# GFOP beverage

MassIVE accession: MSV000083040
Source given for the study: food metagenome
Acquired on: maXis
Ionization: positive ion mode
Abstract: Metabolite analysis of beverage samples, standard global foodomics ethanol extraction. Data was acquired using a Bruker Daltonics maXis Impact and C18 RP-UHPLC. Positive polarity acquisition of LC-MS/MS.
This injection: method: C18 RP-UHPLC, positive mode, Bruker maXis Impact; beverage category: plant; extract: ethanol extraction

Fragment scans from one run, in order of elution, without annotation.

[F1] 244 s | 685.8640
S [over 40%]: 183.1484,211.1436,342.1305 | M [10 to 40%]: 70.0664,244.1646,355.1972,358.2126,441.1979,441.2486,459.2618,570.2399,685.8638 | W [up to 10%]: 86.0973,129.1016,184.1527,212.1455,227.1019,245.1676,249.1247,343.1319,413.2046,442.2556,472.2750,540.3201,542.2446,558.3270,571.2457,587.3046

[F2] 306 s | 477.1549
S [over 40%]: 177.0538 | M [10 to 40%]: 145.0272,151.0388,178.0557 | W [up to 10%]: 117.0306,443.1047

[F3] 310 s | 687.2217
S [over 40%]: 391.1151 | M [10 to 40%]: 392.1182,393.1248 | W [up to 10%]: 137.0561,177.0505,389.0944,469.2212

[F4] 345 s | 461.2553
S [over 40%]: 137.0596,251.0594,269.0693 | M [10 to 40%]: 194.0598,233.0482,314.1634 | W [up to 10%]: 138.0640,214.0734,234.0520,244.1030,252.0608,255.0498,264.1216,270.0746,287.0700,314.6660,333.1340,387.1266

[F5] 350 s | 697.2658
S [over 40%]: 177.0545 | M [10 to 40%]: 145.0286,178.0572 | W [up to 10%]: 107.0481,117.0341,133.0654,137.0586,146.0326,147.0427,149.0610,163.0398,353.1374,384.2123,521.2140

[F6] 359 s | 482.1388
S [over 40%]: 137.0603,163.0738 | M [10 to 40%]: 138.0613,177.0904,217.1214,363.1523,423.1758,479.2599 | W [up to 10%]: 147.0450,164.0798,185.0965,341.1713,383.0834,384.0845,401.0911,480.2637

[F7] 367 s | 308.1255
S [over 40%]: 147.0433 | M [10 to 40%]: 119.0477,148.0479,308.1225 | W [up to 10%]: 91.0541,107.0505,120.0506,131.0508,137.0590,177.0924,225.0905

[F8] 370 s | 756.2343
S [over 40%]: 391.1154 | M [10 to 40%]: 177.0523,392.1214,397.1098 | W [up to 10%]: 178.0559,257.1509,285.1122,369.1415,388.1097,393.1234,443.1035,451.2126,461.1087,572.1660

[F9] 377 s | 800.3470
S [over 40%]: 437.1954 | M [10 to 40%]: 171.0663,438.1996 | W [up to 10%]: 343.0597,361.0731,687.2925

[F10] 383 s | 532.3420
S [over 40%]: 532.3422 | M [10 to 40%]: 338.2115 | W [up to 10%]: 244.2083,324.1968,325.1978,339.2144,352.2336,366.2453

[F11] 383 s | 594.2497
S [over 40%]: 147.0424,201.0534,308.1051 | M [10 to 40%]: 202.0607,309.1118,347.0891,389.0997 | W [up to 10%]: 173.0642,348.0938,361.1053,463.1568

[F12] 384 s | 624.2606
S [over 40%]: 622.0291 | M [10 to 40%]: 540.0059 | W [up to 10%]: 475.9916,477.9887,558.0171

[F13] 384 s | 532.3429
S [over 40%]: 532.3429 | M [10 to 40%]: 338.2123 | W [up to 10%]: 137.0609,258.2238,324.1951,325.1967,339.2155,366.2348,395.2813,396.2997

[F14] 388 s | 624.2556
S [over 40%]: 622.0289 | M [10 to 40%]: 540.0059 | W [up to 10%]: 475.9934,477.9892,558.0175

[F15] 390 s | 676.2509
S [over 40%]: 676.2526 | M [10 to 40%]: 162.0891,177.0530,338.1368,591.1631,592.1635 | W [up to 10%]: 227.0664,339.1372,359.2199,360.0961,361.2347,391.1162

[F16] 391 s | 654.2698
S [over 40%]: 231.0645 | M [10 to 40%]: 177.0542,232.0661,338.1156,377.1022 | W [up to 10%]: 135.0446,137.0601,149.0221,171.0422,178.0564,188.0462,199.0358,201.0556,203.0691,257.0824,286.1353,334.1408,335.1470,339.1182,341.1698,341.2068,342.1781,345.2086,391.1183,523.1799

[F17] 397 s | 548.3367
S [over 40%]: 548.3365 | W [up to 10%]: 137.0549,149.0510,177.1505,412.2813,475.2021,546.3597

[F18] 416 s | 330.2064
S [over 40%]: 135.0431 | M [10 to 40%]: 136.0468,330.2059 | W [up to 10%]: 98.0612,117.0683,126.0908,131.0473,149.0567,175.0770,208.1696

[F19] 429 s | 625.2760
S [over 40%]: 622.0287 | M [10 to 40%]: 540.0062,623.0317 | W [up to 10%]: 393.9705,413.9762,415.9737,455.9872,475.9957,477.9888,558.0181,625.2759

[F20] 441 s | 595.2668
S [over 40%]: 239.1394,257.1495 | M [10 to 40%]: 258.1566,264.0774 | W [up to 10%]: 112.0736,119.0830,137.0587,201.0543,227.0675,240.1418,241.1536,259.1650,265.0779,269.0712,286.1429,308.1208,310.1438,360.0968,361.1039,512.2009,593.2608,595.2675

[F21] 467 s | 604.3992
S [over 40%]: 604.4011 | M [10 to 40%]: 177.0540 | W [up to 10%]: 137.0604,285.1143

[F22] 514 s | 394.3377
S [over 40%]: 184.0739,264.2687 | M [10 to 40%]: 124.9990,236.2360,250.2564,265.2753 | W [up to 10%]: 86.0960,185.0763

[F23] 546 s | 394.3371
S [over 40%]: 184.0729 | M [10 to 40%]: 124.9997,236.2365,264.2691 | W [up to 10%]: 86.0969,95.0871,104.1072,185.0770,237.2404,250.2538,265.2720,340.3556

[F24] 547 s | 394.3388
S [over 40%]: 184.0727,236.2375 | M [10 to 40%]: 124.9986,264.2679 | W [up to 10%]: 86.0980,185.0743,237.2401,250.2527,251.2518,265.2717

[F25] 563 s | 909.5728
S [over 40%]: 305.9799 | M [10 to 40%]: 306.9815,909.5739 | W [up to 10%]: 184.0756,206.0542,284.0043,288.9753,289.9799,303.9935,307.9819,732.5731,733.5786,750.5627,809.6574

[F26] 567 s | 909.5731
S [over 40%]: 305.9796,909.5764 | M [10 to 40%]: 306.9801 | W [up to 10%]: 104.1061,184.0730,206.0543,289.9823,303.9834,307.9765,624.5748,732.5723,791.6394,809.6531,907.5775

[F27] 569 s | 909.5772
S [over 40%]: 305.9810 | M [10 to 40%]: 306.9833,909.5757 | W [up to 10%]: 86.0967,104.1056,146.9806,206.0551,288.9754,289.9878,303.9845,307.9873,732.5557,791.6479,792.6459,807.6409,907.5601

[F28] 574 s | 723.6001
S [over 40%]: 723.6010

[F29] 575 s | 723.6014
S [over 40%]: 723.6007 | W [up to 10%]: 362.3439

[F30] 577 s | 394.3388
S [over 40%]: 184.0730 | M [10 to 40%]: 236.2368,264.2686 | W [up to 10%]: 86.0986,93.0713,98.9854,124.9999,185.0771,237.2415,250.2530,265.2734

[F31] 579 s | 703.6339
S [over 40%]: 703.6322 | M [10 to 40%]: 184.0738,384.3264 | W [up to 10%]: 117.0681,355.2903,385.3294,400.3245,401.3531,402.3640,417.3464,418.3514,603.5411,665.6010,666.6047,682.5972

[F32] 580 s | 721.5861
S [over 40%]: 721.5842 | W [up to 10%]: 577.5211

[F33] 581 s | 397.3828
S [over 40%]: 184.0736 | M [10 to 40%]: 86.0974,124.9989,236.2373,237.2418,264.2695 | W [up to 10%]: 82.0651,109.1013,137.0610,185.0749,250.2567,265.2732

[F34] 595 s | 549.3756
S [over 40%]: 549.3744 | M [10 to 40%]: 195.0985,282.2774,296.2594,355.2852,433.2890 | W [up to 10%]: 299.3021,313.2815

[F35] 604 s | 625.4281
S [over 40%]: 622.0290 | M [10 to 40%]: 540.0048,623.0314 | W [up to 10%]: 393.9711,413.9777,415.9734,455.9869,475.9948,477.9896,541.0078,558.0146

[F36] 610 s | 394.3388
S [over 40%]: 184.0729 | M [10 to 40%]: 124.9989,236.2360,264.2688 | W [up to 10%]: 86.0965,96.0837,185.0761,237.2412,250.2498,265.2719,368.3870

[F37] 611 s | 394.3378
S [over 40%]: 184.0721 | M [10 to 40%]: 236.2377,264.2677 | W [up to 10%]: 86.0951,124.9979,185.0740,237.2394,250.2484,265.2719

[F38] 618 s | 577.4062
S [over 40%]: 577.4074 | M [10 to 40%]: 383.3167,433.2919 | W [up to 10%]: 109.1001,127.1091,155.1083,183.1749,195.0986,196.1036,235.1254,355.2495,356.2520,377.2287,378.2309,384.3190,405.2963,406.3047,411.3117,434.2951,574.4973

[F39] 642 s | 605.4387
S [over 40%]: 605.4379 | M [10 to 40%]: 195.0988,411.3470,602.5270 | W [up to 10%]: 377.2305,411.3141,433.2934,461.3163,521.3727,603.4113,603.5361

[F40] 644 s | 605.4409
S [over 40%]: 605.4388 | M [10 to 40%]: 195.0989,405.2578,433.2921 | W [up to 10%]: 109.0998,123.1173,155.1018,183.1749,377.2276,383.2799,406.2640,411.3172,411.3466,412.3511,434.3281,439.3405,461.3196,462.3267,521.3859,602.4879,603.4097,603.5343

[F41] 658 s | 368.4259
S [over 40%]: 368.4255 | W [up to 10%]: 177.0524,203.0524

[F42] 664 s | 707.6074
S [over 40%]: 707.6061 | W [up to 10%]: 705.5926

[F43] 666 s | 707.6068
S [over 40%]: 707.6056 | M [10 to 40%]: 705.5876

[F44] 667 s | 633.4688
S [over 40%]: 633.4705 | M [10 to 40%]: 195.0992,439.3766,630.5584 | W [up to 10%]: 264.2677,377.2278,405.2737,433.2846,461.3560,489.3468,585.5295,630.3802,631.4844,631.5652

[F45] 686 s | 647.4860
S [over 40%]: 647.4857 | M [10 to 40%]: 265.1769,383.3154,503.3713 | W [up to 10%]: 109.1012,127.1103,183.1746,197.1907,211.1293,225.1832,255.1555,257.2103,266.1799,293.2097,311.2198,384.3213,405.2987,406.3016,425.3278,439.3774,447.3088,448.3132,449.3255,461.3623,481.3896,504.3788,505.3792,644.5706

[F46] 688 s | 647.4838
S [over 40%]: 647.4855 | M [10 to 40%]: 265.1771 | W [up to 10%]: 95.0884,183.1022,183.1721,197.1862,209.1128,225.2251,257.1998,264.2692,266.1850,293.2084,311.2200,355.2830,377.2578,383.3157,405.2937,425.3285,439.3847,447.3049,448.3120,449.3106,467.4119,481.3906,503.3714,504.3734,531.3990

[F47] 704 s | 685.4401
S [over 40%]: 685.4360 | W [up to 10%]: 553.3420

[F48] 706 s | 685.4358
S [over 40%]: 685.4359

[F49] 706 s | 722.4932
S [over 40%]: 685.4355 | M [10 to 40%]: 495.2656,551.3287,607.3920,663.4540,686.4396 | W [up to 10%]: 439.2037,496.2712,552.3314,608.3944,664.4565

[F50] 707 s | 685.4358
S [over 40%]: 685.4358

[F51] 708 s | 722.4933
S [over 40%]: 685.4355 | M [10 to 40%]: 495.2661,551.3287,607.3904,663.4537,686.4400 | W [up to 10%]: 439.2025,496.2698,552.3333,608.3938,664.4573
